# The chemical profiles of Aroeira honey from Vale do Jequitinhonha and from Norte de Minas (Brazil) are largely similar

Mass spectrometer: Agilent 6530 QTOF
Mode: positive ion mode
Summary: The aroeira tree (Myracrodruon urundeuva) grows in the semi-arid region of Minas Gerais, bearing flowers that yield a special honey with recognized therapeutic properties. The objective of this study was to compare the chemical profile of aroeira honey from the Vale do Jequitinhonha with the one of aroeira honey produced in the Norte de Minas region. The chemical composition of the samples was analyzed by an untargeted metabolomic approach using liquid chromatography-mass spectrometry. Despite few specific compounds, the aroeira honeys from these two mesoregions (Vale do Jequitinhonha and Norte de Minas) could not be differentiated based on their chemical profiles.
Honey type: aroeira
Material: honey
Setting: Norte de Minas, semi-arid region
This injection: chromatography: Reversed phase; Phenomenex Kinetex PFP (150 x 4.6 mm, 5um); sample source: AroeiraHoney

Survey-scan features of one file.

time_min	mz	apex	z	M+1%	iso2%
6.20	194.118	3.1e3	1	22	-
6.20	161.061	2.1e3	-	-	-
6.20	116.932	1.7e3	-	-	-
6.20	178.123	1.4e3	-	-	-
6.20	107.049	1.4e3	-	-	-
6.20	347.124	1.3e3	-	-	-
6.20	216.979	1.1e3	-	-	-
6.21	173.072	3.0e3	-	-	-
6.21	339.156	1.3e3	-	-	-
6.23	351.121	3.0e3	-	-	-
6.23	234.155	1.1e3	-	-	-
6.23	120.081	2.7e3	-	-	-
6.23	166.087	1.7e3	-	-	-
6.23	158.060	1.1e3	-	-	-
6.24	135.044	1.8e3	-	-	-
6.24	114.951	1.2e3	-	-	-
6.25	246.112	3.3e3	-	-	-
6.25	274.107	2.3e3	-	-	-
6.25	244.097	2.0e3	-	-	-
6.25	220.097	1.7e3	-	-	-
6.25	394.301	1.1e3	-	-	-
6.27	122.965	1.7e3	-	-	-
6.27	179.072	1.3e3	-	-	-
6.28	122.096	3.9e3	-	-	-
6.28	297.240	3.3e3	-	-	-
6.28	109.944	2.8e3	-	-	-
6.28	245.077	1.6e3	-	-	-
6.28	273.185	1.6e3	-	-	-
6.28	261.045	1.4e3	-	-	-
6.28	125.927	1.4e3	-	-	-
6.28	579.291	1.3e3	-	-	-
6.28	145.122	1.1e3	-	-	-
6.28	105.033	1.1e3	-	-	-
6.28	132.080	4.3e3	-	-	-
6.28	329.170	3.2e3	1	19	-
6.28	279.159	2.1e3	-	-	-
6.28	143.074	1.6e3	-	-	-
6.28	271.206	1.5e3	-	-	-
6.28	174.092	1.3e3	-	-	-
6.28	119.050	1.2e3	-	-	-
6.28	115.055	1.1e3	-	-	-
6.28	136.077	1.1e3	-	-	-
6.29	143.071	2.6e3	-	-	-
6.29	325.270	1.2e3	-	-	-
6.30	323.123	1.7e3	-	-	-
6.31	131.930	4.1e3	-	-	-
6.31	121.100	1.1e3	-	-	-
6.33	381.145	2.9e3	-	-	-
6.35	339.158	1.5e3	-	-	-
6.35	154.977	1.4e3	-	-	-
6.36	311.072	2.1e3	-	-	-
6.37	409.197	4.7e3	1	22	-
6.38	149.059	2.3e3	-	-	-
6.38	255.268	1.3e3	-	-	-
6.39	315.156	1.9e3	-	-	-
6.39	162.131	1.5e3	-	-	-
6.39	341.267	1.2e3	-	-	-
6.39	109.101	1.2e3	-	-	-
6.40	282.133	1.7e3	-	-	-
6.40	179.071	1.4e3	-	-	-
6.41	297.241	2.1e3	-	-	-
6.41	133.065	1.3e3	-	-	-
6.41	220.099	1.1e3	-	-	-
6.41	273.222	1.0e3	-	-	-
6.42	271.261	1.3e3	-	-	-
6.42	325.274	1.2e3	-	-	-
6.43	943.991	2.1e3	1	24	-
6.43	232.097	1.3e3	-	-	-
6.43	240.123	1.2e3	-	-	-
6.43	341.263	1.1e3	-	-	-
6.44	313.178	1.2e3	-	-	-
6.44	170.994	1.0e3	-	-	-
6.44	393.297	2.9e3	-	-	-
6.44	114.091	1.5e3	-	-	-
6.44	174.990	1.1e3	-	-	-
6.45	141.004	1.6e3	-	-	-
6.46	136.075	1.4e3	-	-	-
6.47	122.096	3.1e3	-	-	-
6.48	217.107	1.6e3	-	-	-
6.48	122.968	1.5e3	-	-	-
6.48	129.055	1.2e3	-	-	-
6.49	146.060	1.2e3	-	-	-
6.50	652.246	1.7e3	1	47	-
6.50	178.123	1.6e3	-	-	-
6.50	193.930	1.3e3	-	-	-
6.50	122.971	1.1e3	-	-	-
6.50	129.102	1.1e3	-	-	-
6.50	250.107	1.1e3	-	-	-
6.51	276.055	2.3e3	-	-	-
6.51	388.082	1.2e3	-	-	-
6.52	179.090	2.2e3	-	-	-
6.52	150.092	1.3e3	-	-	-
6.53	244.096	1.5e3	-	-	-
6.53	220.099	1.3e3	-	-	-
6.54	246.113	4.7e3	-	-	-
6.54	402.063	2.8e3	-	-	-
6.54	418.036	2.3e3	-	-	-
6.54	218.081	1.9e3	-	-	-
6.54	133.927	1.5e3	-	-	-
6.54	145.050	1.2e3	-	-	-
6.55	144.080	2.3e3	-	-	-
6.55	274.107	2.0e3	-	-	-
6.55	388.078	1.4e3	-	-	-
6.55	190.086	1.4e3	-	-	-
6.55	228.103	1.3e3	-	-	-
6.55	232.094	1.2e3	-	-	-
6.55	202.084	1.2e3	-	-	-
6.55	404.060	1.1e3	-	-	-
6.56	162.091	3.8e3	-	-	-
6.56	709.190	1.8e3	-	-	-
6.56	715.203	1.8e3	-	-	-
6.56	412.091	1.7e3	-	-	-
6.56	266.128	1.6e3	-	-	-
6.56	386.086	1.2e3	-	-	-
6.57	109.029	3.4e3	-	-	-
6.57	464.063	2.1e3	1	33	-
6.57	174.091	1.3e3	-	-	-
6.57	230.080	1.2e3	-	-	-
6.58	280.120	1.8e3	-	-	-
6.58	265.025	1.5e3	-	-	-
6.58	222.112	1.3e3	-	-	-
6.58	236.093	1.1e3	-	-	-
6.59	699.229	3.0e3	1	45	-
6.59	501.161	2.7e3	-	-	-
6.59	127.039	2.6e3	-	-	-
6.59	268.120	1.5e3	-	-	-
6.59	333.110	1.4e3	-	-	-
6.59	298.129	1.3e3	-	-	-
6.59	140.068	1.2e3	-	-	-
6.60	106.069	5.0e3	-	-	-
6.60	693.218	4.9e3	-	-	-
6.60	279.160	1.8e3	-	-	-
6.60	679.231	1.6e3	-	-	-
6.60	320.112	1.2e3	-	-	-
6.60	752.146	1.2e3	-	-	-
6.60	341.120	1.2e3	-	-	-
6.60	730.168	1.2e3	-	-	-
6.61	391.284	3.2e3	-	-	-
6.61	264.055	1.8e3	-	-	-
6.61	731.171	1.7e3	1	43	-
6.61	546.141	1.4e3	-	-	-
6.61	292.028	1.3e3	-	-	-
6.61	331.099	1.3e3	-	-	-
6.61	470.166	1.2e3	-	-	-
6.61	284.135	1.1e3	-	-	-
6.61	545.128	1.1e3	-	-	-
6.61	314.101	1.1e3	-	-	-
6.61	451.109	1.1e3	-	-	-
6.61	544.113	1.0e3	-	-	-
6.61	332.111	4.0e3	-	-	-
6.61	701.213	2.9e3	1	26	-
6.61	167.034	2.1e3	-	-	-
6.61	515.189	2.1e3	1	43	68
6.61	553.147	2.0e3	-	-	-
6.61	715.198	1.9e3	-	-	-
6.61	250.038	1.8e3	-	-	-
6.61	499.162	1.6e3	-	-	-
6.61	375.123	1.5e3	-	-	-
6.61	1104.242	1.3e3	1	50	-
6.61	381.051	1.3e3	-	-	-
6.61	143.059	1.3e3	-	-	-
6.61	387.086	1.2e3	-	-	-
6.61	101.039	1.2e3	-	-	-
6.61	230.077	1.2e3	-	-	-
6.61	536.396	1.2e3	-	-	-
6.61	257.981	1.1e3	-	-	-
6.61	355.130	1.1e3	-	-	-
6.61	578.159	1.0e3	-	-	-
6.62	188.067	3.6e3	-	-	-
6.62	385.085	3.2e3	-	-	-
6.62	302.010	3.1e3	-	-	-
6.62	387.163	2.4e3	-	-	-
6.62	539.158	2.2e3	1	45	-
6.62	723.194	1.9e3	1	36	-
6.62	694.220	1.9e3	-	-	-
6.62	547.138	1.9e3	-	-	-
6.62	117.058	1.8e3	-	-	-
6.62	368.098	1.8e3	-	-	-
6.62	572.144	1.4e3	-	-	-
6.62	384.093	1.3e3	-	-	-
6.62	467.091	1.2e3	-	-	-
6.63	520.204	4.6e3	-	-	-
6.63	148.076	4.4e3	-	-	-
6.63	518.213	3.0e3	1	53	-
6.63	255.983	2.7e3	-	-	-
6.63	528.145	2.4e3	-	-	-
6.63	382.058	2.1e3	-	-	-
6.63	549.163	2.0e3	-	-	-
6.63	556.172	1.9e3	1	40	-
6.63	542.185	1.8e3	-	-	-
6.63	373.108	1.3e3	-	-	-
6.63	569.120	1.2e3	-	-	-
6.63	108.080	1.2e3	-	-	-
6.63	734.189	1.2e3	-	-	-
6.63	421.059	1.1e3	-	-	-
6.64	353.134	3.2e3	-	-	-
6.64	247.116	1.2e3	-	-	-
6.64	331.145	1.2e3	-	-	-
6.64	419.316	1.2e3	-	-	-
6.64	234.064	1.1e3	-	-	-
6.65	153.139	1.2e3	-	-	-
6.65	392.289	1.2e3	-	-	-
6.65	156.078	1.1e3	-	-	-
6.65	392.096	1.1e3	-	-	-
6.66	339.105	2.8e3	-	-	-
6.66	365.106	2.5e3	-	-	-
6.66	454.171	1.3e3	-	-	-
6.67	112.039	1.2e3	-	-	-
6.68	329.198	1.9e3	-	-	-
6.68	405.172	1.8e3	-	-	-
6.68	546.149	1.1e3	-	-	-
6.69	110.071	2.7e3	-	-	-
6.70	321.142	2.7e3	-	-	-
6.70	534.156	1.1e3	-	-	-
6.70	170.995	1.1e3	-	-	-
6.71	216.978	1.2e3	-	-	-
6.72	274.113	1.3e3	-	-	-
6.72	402.062	1.1e3	-	-	-
6.73	202.107	2.5e3	-	-	-
6.74	184.097	2.1e3	-	-	-
6.76	313.131	1.4e3	-	-	-
6.77	122.969	1.2e3	-	-	-
6.77	279.157	1.2e3	-	-	-
6.77	446.202	3.4e3	1	33	-
6.77	166.959	1.5e3	-	-	-
6.79	354.155	3.7e3	-	-	-
6.79	393.299	3.0e3	-	-	-
6.79	122.967	1.5e3	-	-	-
6.79	153.139	1.3e3	-	-	-
6.79	108.082	1.1e3	-	-	-
6.80	414.270	2.5e3	-	-	-
6.80	353.303	1.7e3	-	-	-
6.80	109.944	1.6e3	-	-	-
6.81	121.029	3.2e3	-	-	-
6.81	579.293	1.2e3	-	-	-
6.81	261.043	1.1e3	-	-	-
6.82	133.927	1.6e3	-	-	-
6.82	109.101	1.2e3	-	-	-
6.82	125.023	1.1e3	-	-	-
6.83	230.129	1.5e3	-	-	-
6.83	225.111	1.1e3	-	-	-
6.83	230.174	1.1e3	-	-	-
6.84	110.071	4.7e3	-	-	-
6.84	304.126	1.7e3	-	-	-
6.84	170.996	1.6e3	-	-	-
6.84	167.030	1.2e3	-	-	-
6.85	274.119	1.7e3	-	-	-
6.85	342.104	1.6e3	-	-	-
6.85	273.183	1.4e3	-	-	-
6.86	265.024	1.9e3	-	-	-
6.86	501.159	1.8e3	1	33	-
6.86	156.077	1.4e3	-	-	-
6.86	135.044	1.1e3	-	-	-
6.87	191.118	2.9e3	-	-	-
6.87	116.932	1.6e3	-	-	-
6.87	252.122	1.5e3	-	-	-
6.87	131.070	1.2e3	-	-	-
6.88	134.098	1.5e3	-	-	-
6.88	943.993	1.4e3	-	-	-
6.88	233.136	1.3e3	-	-	-
6.88	148.076	1.2e3	-	-	-
6.88	159.064	1.2e3	-	-	-
6.88	221.092	4.4e3	-	-	-
6.88	234.113	2.4e3	-	-	-
6.88	173.107	2.3e3	-	-	-
6.88	299.128	1.2e3	-	-	-
6.88	216.126	1.1e3	-	-	-
6.89	158.060	4.8e3	-	-	-
6.89	298.129	4.7e3	-	-	-
6.89	262.109	2.2e3	-	-	-
6.89	529.151	1.6e3	-	-	-
6.89	153.141	1.3e3	-	-	-
6.89	134.062	1.0e3	-	-	-
6.90	359.182	4.9e3	1	22	-
6.90	281.122	2.7e3	-	-	-
6.90	140.959	1.3e3	-	-	-
6.90	323.156	1.1e3	-	-	-
6.91	192.065	3.2e3	-	-	-
6.91	174.055	2.9e3	-	-	-
6.91	120.047	1.5e3	-	-	-
6.91	262.144	1.4e3	-	-	-
6.91	202.049	1.1e3	-	-	-
6.92	146.061	3.8e3	1	16	-
6.92	237.087	2.1e3	-	-	-
6.92	148.039	1.5e3	-	-	-
6.92	120.044	1.5e3	-	-	-
6.92	343.131	1.4e3	-	-	-
6.92	164.069	1.3e3	-	-	-
6.93	160.076	4.3e3	-	-	-
6.93	118.066	2.4e3	-	-	-
6.93	134.893	1.4e3	-	-	-
6.93	445.793	1.1e3	-	-	-
6.93	162.130	1.6e3	-	-	-
6.93	177.102	1.3e3	-	-	-
6.93	316.993	1.2e3	-	-	-
6.93	216.981	1.2e3	-	-	-
6.93	234.148	1.1e3	-	-	-
6.93	341.172	1.1e3	-	-	-
6.94	179.070	1.3e3	-	-	-
6.94	255.269	1.2e3	-	-	-
6.94	107.085	1.2e3	-	-	-
6.95	329.171	2.5e3	-	-	-
6.95	315.156	2.1e3	1	26	-
6.95	279.160	2.0e3	-	-	-
6.95	341.122	1.3e3	-	-	-
6.95	105.034	1.1e3	-	-	-
6.96	297.240	2.6e3	-	-	-
6.96	167.035	1.7e3	-	-	-
6.96	543.182	1.1e3	1	36	-
6.96	313.175	1.1e3	-	-	-
6.96	405.155	1.1e3	-	-	-
6.96	221.118	1.1e3	-	-	-
6.97	339.153	1.5e3	-	-	-
6.97	152.981	1.3e3	-	-	-
6.97	127.073	1.1e3	-	-	-
6.97	108.079	1.1e3	-	-	-
6.97	371.315	1.0e3	-	-	-
6.98	121.029	3.0e3	-	-	-
6.98	250.107	1.7e3	-	-	-
6.98	382.148	1.2e3	-	-	-
6.98	122.056	1.2e3	-	-	-
6.98	325.273	1.2e3	-	-	-
6.98	393.297	2.7e3	-	-	-
6.98	353.303	1.6e3	-	-	-
6.98	339.157	1.4e3	-	-	-
6.98	294.132	1.4e3	-	-	-
6.98	273.186	1.2e3	-	-	-
6.99	253.127	1.1e3	-	-	-
6.99	116.071	1.1e3	-	-	-
7.01	529.153	1.6e3	1	35	-
7.01	167.034	1.3e3	-	-	-
7.01	134.942	1.2e3	-	-	-
7.02	118.919	4.4e3	-	-	-
7.04	149.054	1.9e3	-	-	-
7.04	326.158	1.2e3	-	-	-
7.05	217.105	3.8e3	-	-	-
7.06	206.118	1.2e3	-	-	-
7.06	317.115	1.2e3	-	-	-
7.06	243.941	1.1e3	-	-	-
7.07	110.009	2.2e3	-	-	-
7.07	353.304	1.3e3	-	-	-
7.07	166.960	1.1e3	-	-	-
7.08	260.091	1.7e3	-	-	-
7.08	136.075	1.7e3	-	-	-
7.08	265.023	1.6e3	-	-	-
7.08	329.170	1.3e3	-	-	-
7.08	196.098	1.2e3	-	-	-
7.08	395.181	1.0e3	-	-	-
7.09	140.957	1.1e3	-	-	-
7.10	132.081	3.9e3	-	-	-
7.10	289.155	2.9e3	-	-	-
7.10	149.062	1.2e3	-	-	-
7.12	108.046	1.2e3	-	-	-
7.12	286.153	1.1e3	-	-	-
7.13	501.158	1.6e3	-	-	-
7.13	126.949	1.1e3	-	-	-
7.14	512.374	4.5e3	1	42	11
7.14	152.903	1.7e3	-	-	-
7.14	179.089	1.1e3	-	-	-
7.14	203.080	1.1e3	-	-	-
7.15	104.058	2.2e3	-	-	-
7.15	231.082	1.1e3	-	-	-
7.15	107.049	2.2e3	-	-	-
7.15	309.096	1.6e3	-	-	-
7.15	170.997	1.2e3	-	-	-
7.15	371.123	1.1e3	-	-	-
7.16	276.123	3.9e3	-	-	-
7.16	446.202	3.5e3	-	-	-
7.16	277.128	1.4e3	-	-	-
7.16	109.028	1.2e3	-	-	-
7.17	529.152	1.7e3	-	-	-
7.18	145.079	1.4e3	-	-	-
7.19	279.160	1.9e3	1	21	-
7.19	315.157	1.4e3	-	-	-
7.19	105.042	1.2e3	-	-	-
7.20	134.097	1.7e3	-	-	-
7.20	345.109	1.3e3	-	-	-
7.20	120.954	1.6e3	-	-	-
7.21	339.106	1.6e3	-	-	-
7.21	329.171	1.3e3	-	-	-
7.21	234.149	1.1e3	-	-	-
7.21	325.272	1.1e3	-	-	-
7.22	134.893	1.5e3	-	-	-
7.23	131.930	4.0e3	-	-	-
7.24	173.107	3.1e3	-	-	-
7.24	292.117	1.4e3	-	-	-
7.24	109.102	1.4e3	-	-	-
7.24	154.975	1.1e3	-	-	-
7.25	289.095	2.1e3	-	-	-
7.26	109.100	1.3e3	-	-	-
7.27	166.087	2.1e3	-	-	-
7.27	248.128	2.1e3	-	-	-
7.27	123.116	2.1e3	-	-	-
7.27	140.957	1.2e3	-	-	-
7.27	207.034	1.1e3	-	-	-
7.27	164.107	1.0e3	-	-	-
7.28	133.053	3.5e3	-	-	-
7.28	117.057	3.1e3	-	-	-
7.28	192.102	1.8e3	-	-	-
7.28	185.109	1.4e3	-	-	-
